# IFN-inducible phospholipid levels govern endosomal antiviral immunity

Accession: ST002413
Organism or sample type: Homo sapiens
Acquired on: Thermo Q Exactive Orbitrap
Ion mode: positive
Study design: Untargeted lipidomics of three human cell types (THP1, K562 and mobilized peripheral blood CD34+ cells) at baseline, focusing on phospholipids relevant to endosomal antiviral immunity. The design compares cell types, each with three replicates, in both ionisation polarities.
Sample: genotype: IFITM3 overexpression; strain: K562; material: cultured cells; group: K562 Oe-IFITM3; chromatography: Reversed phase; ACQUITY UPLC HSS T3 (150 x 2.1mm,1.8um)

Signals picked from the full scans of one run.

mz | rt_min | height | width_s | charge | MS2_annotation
266.1728 | 1.35 | 2.2e5 | 2 | - |
244.1909 | 1.35 | 1.7e5 | 5 | - |
130.1593 | 1.35 | 1.6e5 | 5 | - |
210.1351 | 1.38 | 2.7e5 | 5 | 1 |
382.8661 | 1.45 | 1.5e5 | 37 | - |
170.1540 | 1.48 | 3.1e5 | 34 | - |
316.2122 | 1.50 | 4.2e5 | 4 | 1 | C16H30NO5+
164.9303 | 1.63 | 2.3e5 | 4 | - |
183.0784 | 1.66 | 8.8e5 | 4 | 1 |
159.0419 | 1.66 | 1.8e5 | 4 | - |
155.0470 | 1.66 | 1.6e5 | 4 | - |
170.1541 | 1.81 | 3.2e5 | 27 | - |
485.3590 | 1.87 | 1.8e5 | 5 | 1 |
200.9968 | 2.30 | 1.2e5 | 329 | - |
199.0014 | 2.35 | 2.9e5 | 329 | - |
466.1760 | 2.38 | 1.7e5 | 5 | 1 |
449.1492 | 2.38 | 1.2e5 | 5 | 1 |
181.0286 | 2.42 | 3.4e5 | 249 | - |
199.9993 | 2.54 | 4.8e5 | 364 | - |
445.2336 | 2.75 | 4.2e5 | 4 | 1 |
387.1804 | 2.75 | 1.4e5 | 4 | 1 |
140.9859 | 2.78 | 1.6e5 | 351 | - |
158.1541 | 2.93 | 1.6e5 | 5 | 1 |
146.1541 | 3.24 | 2.2e5 | 136 | - | C8H20NO+
153.1388 | 3.33 | 2.7e5 | 135 | - | C9H17N2+
169.1701 | 3.41 | 8.4e5 | 49 | - |
473.2651 | 3.45 | 1.2e5 | 5 | 1 |
343.2957 | 3.73 | 3.1e5 | 5 | 1 | C19H39N2O3+
383.2686 | 3.76 | 3.1e6 | 5 | 1 |
455.3877 | 3.76 | 1.1e6 | 5 | 1 |
441.3721 | 3.76 | 9.1e5 | 4 | 1 |
412.3203 | 3.76 | 8.5e5 | 4 | 1 |
311.1263 | 3.76 | 5.6e5 | 5 | 1 |
426.3358 | 3.76 | 4.7e5 | 4 | - |
170.1541 | 3.76 | 3.9e5 | 172 | - |
469.4036 | 3.76 | 3.7e5 | 4 | 1 |
471.3832 | 3.76 | 1.7e5 | 4 | - |
427.3565 | 3.76 | 1.5e5 | 2 | - |
599.2636 | 3.76 | 1.3e5 | 4 | - |
485.3984 | 3.76 | 1.2e5 | 4 | - |
354.2852 | 3.79 | 2.7e5 | 16 | 1 | C17H40NO6+
445.2465 | 3.90 | 1.1e5 | 5 | 1 |
169.1701 | 4.03 | 1.1e6 | 37 | - |
301.2852 | 4.06 | 4.7e5 | 6 | 1 |
169.1701 | 4.49 | 1.2e6 | 48 | - |
274.2742 | 4.60 | 1.2e5 | 46 | 1 |
304.3000 | 4.85 | 4.6e5 | 9 | 1 |
169.1700 | 4.89 | 1.2e6 | 4 | - |
169.1700 | 4.94 | 1.2e6 | 6 | - |
279.1592 | 4.95 | 4.2e5 | 17 | 1 |
149.0235 | 4.95 | 3.1e5 | 28 | 1 |
209.0810 | 4.95 | 1.2e5 | 28 | 1 |
267.1721 | 5.01 | 1.3e5 | 21 | 1 |
169.1700 | 5.04 | 1.2e6 | 9 | - |
854.5836 | 5.06 | 1.2e5 | 22 | - |
810.5572 | 5.09 | 2.2e5 | 22 | 1 | C41H80NO14+
766.5311 | 5.15 | 3.1e5 | 24 | 1 |
722.5049 | 5.21 | 3.7e5 | 23 | 1 |
645.4109 | 5.25 | 6.8e5 | 4 | 1 | C36H57N2O8+
604.3845 | 5.25 | 2.4e5 | 4 | 1 |
609.3398 | 5.25 | 2.0e5 | 4 | 1 |
169.1700 | 5.28 | 1.2e6 | 4 | - |
678.4788 | 5.28 | 5.1e5 | 23 | 1 |
169.1700 | 5.34 | 1.1e6 | 7 | - |
329.3164 | 5.34 | 1.3e5 | 8 | 1 | C19H41N2O2+
634.4526 | 5.34 | 5.7e5 | 22 | 1 | Nonoxynol-9, C33H60O10 [M+NH4]+
230.2480 | 5.34 | 2.6e5 | 71 | - |
590.4265 | 5.44 | 5.6e5 | 24 | 1 | C31H60NO9+
169.1700 | 5.47 | 1.2e6 | 4 | - |
546.4003 | 5.52 | 5.1e5 | 23 | 1 | C29H56NO8+
169.1700 | 5.56 | 1.1e6 | 9 | - |
502.3740 | 5.59 | 4.1e5 | 22 | 1 | C27H52NO7+
170.1540 | 5.59 | 4.1e5 | 23 | - |
458.3477 | 5.70 | 2.6e5 | 24 | 1 |
499.3744 | 5.71 | 1.1e5 | 22 | 1 | C27H51N2O6+
455.3481 | 5.80 | 1.5e5 | 22 | 1 |
512.4161 | 5.80 | 1.5e5 | 23 | 1 |
414.3214 | 5.80 | 1.3e5 | 22 | 1 | C23H44NO5+
556.4422 | 5.86 | 1.4e5 | 21 | 1 |
169.1700 | 5.86 | 1.2e6 | 26 | - |
170.1540 | 5.86 | 4.2e5 | 33 | - |
496.3401 | 5.92 | 1.3e5 | 4 | 1 | LPC 16:0, C24H50NO7P [M+H]+
332.3312 | 5.95 | 1.9e5 | 18 | 1 |
209.2014 | 5.98 | 2.8e5 | 88 | 1 |
468.3898 | 6.04 | 1.5e5 | 20 | 1 |
658.5101 | 6.04 | 1.5e5 | 12 | 1 |
197.2014 | 6.05 | 2.5e6 | 115 | 1 |
614.4839 | 6.13 | 1.9e5 | 13 | 1 |
496.3400 | 6.14 | 8.3e5 | 4 | 1 | LPC 16:0, C24H50NO7P [M+H]+
570.4578 | 6.20 | 3.1e5 | 11 | 1 | C29H64NO9+
526.4316 | 6.31 | 3.6e5 | 13 | 1 | C27H60NO8+
169.1700 | 6.32 | 1.1e6 | 9 | - |
522.3558 | 6.34 | 2.5e5 | 4 | 1 | LPC 18:1, C26H52NO7P [M+H]+
326.3782 | 6.37 | 1.9e5 | 12 | 1 |
482.4054 | 6.38 | 3.9e5 | 12 | 1 | C25H56NO7+
169.1700 | 6.47 | 1.2e6 | 18 | - |
438.3791 | 6.50 | 2.2e5 | 13 | 1 |
410.3742 | 6.56 | 1.4e5 | 11 | 1 |
170.1540 | 6.56 | 4.4e5 | 31 | - |
628.4996 | 6.59 | 1.7e5 | 9 | 1 |
584.4734 | 6.68 | 2.1e5 | 10 | 1 |
153.1388 | 6.74 | 4.6e5 | 207 | - | C9H17N2+
540.4473 | 6.75 | 2.8e5 | 9 | 1 |
132.1385 | 6.83 | 4.2e6 | 204 | - | C7H18NO+
496.4209 | 6.86 | 3.0e5 | 8 | 1 |
654.3320 | 6.96 | 2.3e5 | 4 | 1 |
637.3054 | 6.96 | 1.4e5 | 4 | 1 |
452.3947 | 6.98 | 2.0e5 | 8 | 1 |
524.3714 | 7.07 | 5.0e5 | 4 | 1 | LPC 18:0, C26H54NO7P [M+H]+
412.3898 | 7.23 | 1.9e5 | 11 | 1 |
169.1700 | 7.56 | 1.3e6 | 56 | - |
444.3796 | 7.59 | 6.9e5 | 5 | 1 |
400.3786 | 7.59 | 2.5e5 | 10 | 1 |
228.1959 | 7.59 | 2.3e5 | 5 | 1 | C13H26NO2+
408.3084 | 7.59 | 1.3e5 | 5 | 1 |
146.1540 | 7.62 | 5.3e5 | 217 | - | C8H20NO+
153.1387 | 7.62 | 5.1e5 | 60 | - | C9H17N2+
169.1700 | 7.82 | 1.4e6 | 18 | - |
444.3797 | 7.83 | 8.9e5 | 5 | 1 |
228.1960 | 7.83 | 2.9e5 | 5 | 1 | C13H26NO2+
408.3084 | 7.83 | 1.5e5 | 5 | 1 |
155.1543 | 7.86 | 3.8e6 | 267 | - | C9H19N2+
153.1388 | 7.91 | 5.0e5 | 44 | - | C9H17N2+
221.2225 | 7.98 | 1.3e6 | 230 | 1 |
236.2414 | 7.98 | 4.6e5 | 256 | - |
207.2069 | 8.00 | 1.8e5 | 200 | 1 |
310.3106 | 8.15 | 3.1e5 | 7 | 1 |
381.2977 | 8.18 | 1.9e5 | 4 | 1 |
336.3262 | 8.33 | 1.2e5 | 5 | 1 | C22H42NO+
391.2843 | 8.39 | 5.9e5 | 5 | 1 |
449.3376 | 8.39 | 1.8e5 | 5 | 1 |
413.2663 | 8.39 | 1.6e5 | 5 | 1 |
149.0234 | 8.39 | 1.5e5 | 7 | 1 |
235.2381 | 8.45 | 3.5e6 | 272 | - |
371.3157 | 8.45 | 4.6e5 | 5 | 1 |
393.2978 | 8.45 | 1.7e5 | 5 | 1 |
170.1540 | 8.59 | 6.0e5 | 115 | - |
249.2537 | 8.60 | 2.8e6 | 270 | 1 |
338.3416 | 8.81 | 9.4e6 | 5 | 1 | C22H44NO+
360.3235 | 8.81 | 9.6e5 | 5 | 1 |
675.6760 | 8.81 | 2.3e5 | 3 | 1 | C44H87N2O2+
321.3153 | 8.81 | 2.0e5 | 5 | 1 |
396.3950 | 8.81 | 1.3e5 | 6 | 1 |
419.3156 | 8.83 | 2.3e5 | 15 | 1 |
169.1700 | 8.94 | 2.1e6 | 67 | - |
170.1540 | 8.94 | 7.4e5 | 23 | - |
904.5910 | 9.03 | 2.3e5 | 5 | 1 |
627.5348 | 9.03 | 1.3e5 | 5 | 1 |
909.5463 | 9.03 | 1.3e5 | 5 | 1 |
433.3315 | 9.09 | 1.2e5 | 11 | 1 |
200.0595 | 9.10 | 3.1e5 | 544 | - |
219.0905 | 9.19 | 1.8e5 | 151 | - |
689.5592 | 9.27 | 1.5e5 | 5 | 1 |
605.5504 | 9.27 | 1.4e5 | 5 | 1 |
882.6067 | 9.27 | 1.1e5 | 5 | 1 | PI 36:1, C45H85O13P [M+NH4]+
447.3470 | 9.33 | 4.1e5 | 12 | 1 |
505.4003 | 9.33 | 1.2e5 | 12 | 1 |
469.3291 | 9.33 | 1.1e5 | 12 | 1 |
366.3733 | 9.36 | 2.1e5 | 5 | 1 |
139.9880 | 9.36 | 2.0e5 | 162 | - |
531.4082 | 9.36 | 1.7e5 | 4 | 1 |
340.3576 | 9.36 | 1.2e5 | 5 | 1 |
589.4613 | 9.36 | 1.2e5 | 4 | 1 |
703.5747 | 9.48 | 1.5e6 | 6 | 1 |
725.5566 | 9.48 | 3.7e5 | 6 | 1 |
732.5536 | 9.59 | 2.1e5 | 7 | 1 |
705.5904 | 9.63 | 1.3e5 | 5 | 1 |
159.0189 | 9.63 | 1.1e5 | 160 | - |
782.5693 | 9.65 | 1.3e5 | 7 | 1 |
758.5693 | 9.68 | 7.2e5 | 7 | 1 |
808.5850 | 9.68 | 1.7e5 | 12 | 1 |
780.5512 | 9.68 | 1.5e5 | 7 | 1 | C42H80NNaO8P+
686.5567 | 9.71 | 1.2e5 | 7 | 1 |
784.5850 | 9.77 | 3.7e5 | 10 | 1 |
1194.8188 | 9.77 | 1.9e5 | 4 | 1 |
746.5696 | 9.77 | 1.9e5 | 7 | 1 |
219.0302 | 9.80 | 2.3e5 | 168 | - |
742.5382 | 9.80 | 1.3e5 | 9 | 1 |
766.5378 | 9.85 | 2.0e5 | 9 | 1 |
731.6062 | 9.89 | 1.9e5 | 5 | 1 | SM 36:1;O2, C41H83N2O6P [M+H]+
734.5694 | 9.91 | 4.4e5 | 7 | 1 |
724.5277 | 9.92 | 1.8e5 | 5 | 1 |
760.5848 | 9.95 | 4.0e6 | 7 | 1 | PC 34:1, C42H82NO8P [M+H]+
782.5668 | 9.95 | 8.4e5 | 7 | 1 | C42H82NNaO8P+
750.5431 | 9.95 | 2.9e5 | 10 | 1 |
867.5443 | 9.95 | 1.9e5 | 7 | 1 |
718.5382 | 10.00 | 3.9e5 | 5 | 1 |
810.5997 | 10.01 | 2.4e5 | 6 | 1 |
786.6003 | 10.03 | 1.2e6 | 10 | 1 | PC 36:2, C44H84NO8P [M+H]+
808.5823 | 10.03 | 2.4e5 | 10 | 1 |
836.6160 | 10.04 | 1.7e5 | 7 | 1 |
768.5537 | 10.06 | 4.9e5 | 5 | 1 |
744.5536 | 10.06 | 6.2e5 | 7 | 1 |
794.5692 | 10.06 | 3.3e5 | 5 | 1 |
714.5877 | 10.06 | 1.9e5 | 6 | 1 |
766.5348 | 10.09 | 1.5e5 | 9 | 1 |
774.6005 | 10.12 | 3.1e5 | 10 | 1 |
812.6158 | 10.14 | 1.3e5 | 11 | 1 | PC 38:3, C46H86NO8P [M+H]+
744.5895 | 10.17 | 2.9e5 | 7 | 1 |
284.9724 | 10.20 | 1.7e5 | 160 | - |
